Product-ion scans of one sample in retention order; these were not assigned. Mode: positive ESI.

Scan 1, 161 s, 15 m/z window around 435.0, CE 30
main peaks (>10%): 51.9407 55.9351 70.0657 72.0814 84.0814 84.9602 86.0968 91.7614 119.0491 123.0804 145.0277 147.0441 177.0538 226.8941 336.8044 416.7903 424.7766 428.1313

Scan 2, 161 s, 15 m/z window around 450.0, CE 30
main peaks (>10%): 98.0604 147.0439 154.0497 410.1229 428.1337 429.1368 445.1601 446.1631
other peaks (<10%): 58.0659 126.0552 201.0545 267.0653 269.0785 271.0597 321.0757 339.0867 424.7745 430.1383

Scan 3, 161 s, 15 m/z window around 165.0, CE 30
main peaks (>10%): 56.9429 61.0113 72.9377 84.9602 90.9481 102.9705 104.9635 108.9584 109.0649 122.9739 132.9582 136.9530 147.0438 150.9687 155.0301 157.0103 158.9898 165.0544

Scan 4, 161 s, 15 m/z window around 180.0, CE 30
main peaks (>10%): 61.0113 72.9377 79.0217 89.0390 90.9481 117.0336 134.9560 145.0282 146.0598 149.0595 150.9509 152.9665 158.9898 168.9615 173.0054 174.0547 174.9850 177.0544

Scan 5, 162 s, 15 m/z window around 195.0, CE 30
main peaks (>10%): 72.9377 84.9602 90.9482 117.0336 145.0283 149.0597 150.9509 168.9743 173.0055 174.9847 177.0545 184.9692 185.0055 187.0211 189.0004 191.1541 194.0573 194.1172

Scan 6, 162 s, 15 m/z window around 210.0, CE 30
main peaks (>10%): 56.9655 72.9377 84.9602 90.9481 134.9561 150.9510 152.9664 168.9743 173.0055 186.9480 187.0211 189.0003 194.9443 196.9324 198.9845 202.9635 203.0160 206.0448

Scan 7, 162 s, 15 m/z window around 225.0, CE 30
main peaks (>10%): 84.9602 102.9706 192.9105 196.9323 210.9210 224.1279 224.9271
other peaks (<10%): 56.9655 72.9377 90.9481 93.0703 120.9810 164.9156 174.8999 186.9480 208.8830 214.9431 220.9048

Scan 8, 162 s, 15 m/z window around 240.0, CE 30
main peaks (>10%): 180.8879 208.8828 224.8981 224.9269 226.8935
other peaks (<10%): 55.9352 72.9377 84.9601 90.9481 147.0438 196.9321 197.8906 198.8985 206.8875 215.9013 236.8776 238.9426

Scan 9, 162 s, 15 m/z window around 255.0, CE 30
main peaks (>10%): 51.9407 55.9351 72.9378 84.9602 90.9481 119.0493 136.9531 147.0439 192.9106 196.9325 196.9565 218.8684 224.9270 226.8940 227.8943 238.9424 240.9394 251.9715

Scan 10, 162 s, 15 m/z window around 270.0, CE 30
main peaks (>10%): 55.9352 72.9378 145.0282 147.0440 177.0545 180.8879 206.9738 208.8828 218.8679 224.9843 226.8935 232.9899 234.9688 236.8777 248.9861 252.9793 254.8880 264.8725

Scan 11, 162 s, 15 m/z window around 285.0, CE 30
main peaks (>10%): 117.0336 145.0283 177.0545 178.0578 208.8832 226.8935 254.8883 264.8727 274.9095 282.8824
other peaks (<10%): 147.0437 149.0598 165.0546 180.8882 224.9272 236.8778 269.0334 284.8936

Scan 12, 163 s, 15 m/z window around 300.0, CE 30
main peaks (>10%): 137.0596 145.0283 177.0546 178.0579 226.8930 269.0089 287.0711 297.0041
other peaks (<10%): 84.9604 117.0338 208.8833 224.9272 254.8886 258.9158 269.0356 274.9097 282.8822 287.0434

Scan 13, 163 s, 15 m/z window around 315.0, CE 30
main peaks (>10%): 123.0805 145.0282 177.0545 178.0578 226.8936 264.8731 269.0317 287.0438 302.9030
other peaks (<10%): 51.9407 117.0335 208.8829 248.9845 254.8880 274.9076 282.8826 308.8086 314.8178

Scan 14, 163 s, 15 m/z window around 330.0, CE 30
main peaks (>10%): 61.0114 134.9562 145.0282 150.9510 177.0544 178.9460 196.9328 196.9561 224.9268 226.8933 264.8731 265.9688 268.8616 282.8825 286.8727 296.8568 308.8571 314.8676

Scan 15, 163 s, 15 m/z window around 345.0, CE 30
main peaks (>10%): 51.9408 72.9376 75.0267 77.0423 79.0217 84.9602 91.0581 93.0372 136.0615 145.0284 177.0546 224.9265 226.8932 268.9124 312.9016 329.3224 330.9129 333.0231

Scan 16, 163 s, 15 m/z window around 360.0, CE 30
main peaks (>10%): 51.9407 145.0282 147.0440 177.0545 208.8829 226.8934 236.8776 254.8882 287.8313 308.8072 314.8166 314.8685 326.8184 336.8029 347.0375 350.8149 352.8489 354.9680

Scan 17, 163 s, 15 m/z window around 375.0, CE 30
main peaks (>10%): 51.9407 55.9351 84.9602 145.0284 147.0443 177.0544 224.9274 226.8938 239.0231 254.8889 287.0442 295.9562 314.8673 336.8030 352.8491 354.9686 362.8711 372.9789

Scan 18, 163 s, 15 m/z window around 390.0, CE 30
main peaks (>10%): 117.0336 145.0282 147.0441 149.0232 149.0594 177.0544 178.0578 232.9896 234.9687 248.9841 252.9791 276.9790 322.9302 340.9392 351.8946 372.9792 384.9311
other peaks (<10%): 146.0316

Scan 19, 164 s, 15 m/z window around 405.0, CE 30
main peaks (>10%): 51.9407 117.0336 145.0283 147.0442 177.0545 178.0575 208.8836 226.8940 248.9845 276.9791 308.8077 336.8031 386.9940 398.9764
other peaks (<10%): 55.9352 72.9378 84.9603 149.0601

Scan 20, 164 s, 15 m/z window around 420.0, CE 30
main peaks (>10%): 71.0862 117.0337 145.0282 149.0235 177.0544 178.0577 232.9901 234.9685 248.9841 252.9797 276.9791 412.9246
other peaks (<10%): 57.0706 85.1016 146.0319 147.0437 149.0598 224.9841

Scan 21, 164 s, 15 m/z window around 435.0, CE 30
main peaks (>10%): 117.0337 145.0283 177.0545 432.9448
other peaks (<10%): 51.9408 70.0658 72.0814 84.9601 86.0968 146.0322 147.0443 149.0599 165.0544 178.0584 417.9224 424.7726 428.1349 433.9479

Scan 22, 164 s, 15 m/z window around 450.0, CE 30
main peaks (>10%): 98.0604 145.0283 154.0499 177.0545 410.1220 428.1337 429.1369 445.1604 446.1639
other peaks (<10%): 117.0337 126.0548 178.0577 201.0547 267.0649 321.0744 339.0862 425.0314 449.1012

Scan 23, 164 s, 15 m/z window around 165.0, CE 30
main peaks (>10%): 56.9429 61.0113 72.9377 84.9602 90.9481 102.9705 104.9636 108.9585 120.9807 122.9739 132.9582 136.9530 139.0350 150.9686 155.0302 157.0103 158.9899 165.0544

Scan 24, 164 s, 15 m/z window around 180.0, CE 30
main peaks (>10%): 89.0390 117.0336 145.0283 146.0317 149.0596 150.9509 177.0545
other peaks (<10%): 61.0113 72.9377 79.0218 134.0361 134.9560 135.0442 146.0598 152.9666 168.9615 173.0054 178.0580

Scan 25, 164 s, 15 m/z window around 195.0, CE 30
main peaks (>10%): 84.9602 117.0337 145.0282 149.0595 173.0054 177.0544 178.0579 187.0212 194.0572
other peaks (<10%): 72.9378 90.9481 135.0442 150.9510 168.9743 174.9847 184.9696 185.0056 189.0007

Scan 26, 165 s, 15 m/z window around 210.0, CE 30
main peaks (>10%): 56.9655 72.9377 84.9602 90.9481 134.9559 150.9511 152.9663 168.9742 173.0054 178.0490 186.9479 187.0210 189.0005 194.9441 196.9322 198.9847 202.9638 203.0160

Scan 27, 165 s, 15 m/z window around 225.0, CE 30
main peaks (>10%): 84.9602 102.9706 192.9106 196.9323 210.9209 224.1279 224.9271
other peaks (<10%): 72.9378 90.9482 93.0703 120.9808 164.9156 174.9000 186.9483 208.8833 214.9435 220.9051 222.9319

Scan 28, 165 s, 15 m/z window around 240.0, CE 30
main peaks (>10%): 180.8878 208.8828 224.8980 224.9269 226.8934
other peaks (<10%): 55.9351 72.9377 84.9601 90.9481 196.9321 197.8906 198.8986 206.8876 215.9012 236.8775 238.9425

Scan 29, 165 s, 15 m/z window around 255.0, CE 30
main peaks (>10%): 51.9408 55.9351 72.9378 84.9602 90.9481 147.0440 178.9464 192.9104 196.9324 196.9563 218.8683 224.9270 226.8936 227.8941 238.9424 240.9396 251.9715 252.9802

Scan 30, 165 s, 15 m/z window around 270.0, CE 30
main peaks (>10%): 72.9377 145.0282 177.0545 180.8880 206.9738 208.8829 218.8674 219.8750 224.8985 224.9843 226.8934 232.9899 234.9688 236.8774 248.9860 252.9792 254.8881 264.8727

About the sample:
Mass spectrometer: Thermo Q Exactive Orbitrap
Sample: material: small molecule standard mixes; run type: standard; method: positive ion mode, C18 reversed phase; pulldowngroup: standards; sample source: standards (STD)
Dataset: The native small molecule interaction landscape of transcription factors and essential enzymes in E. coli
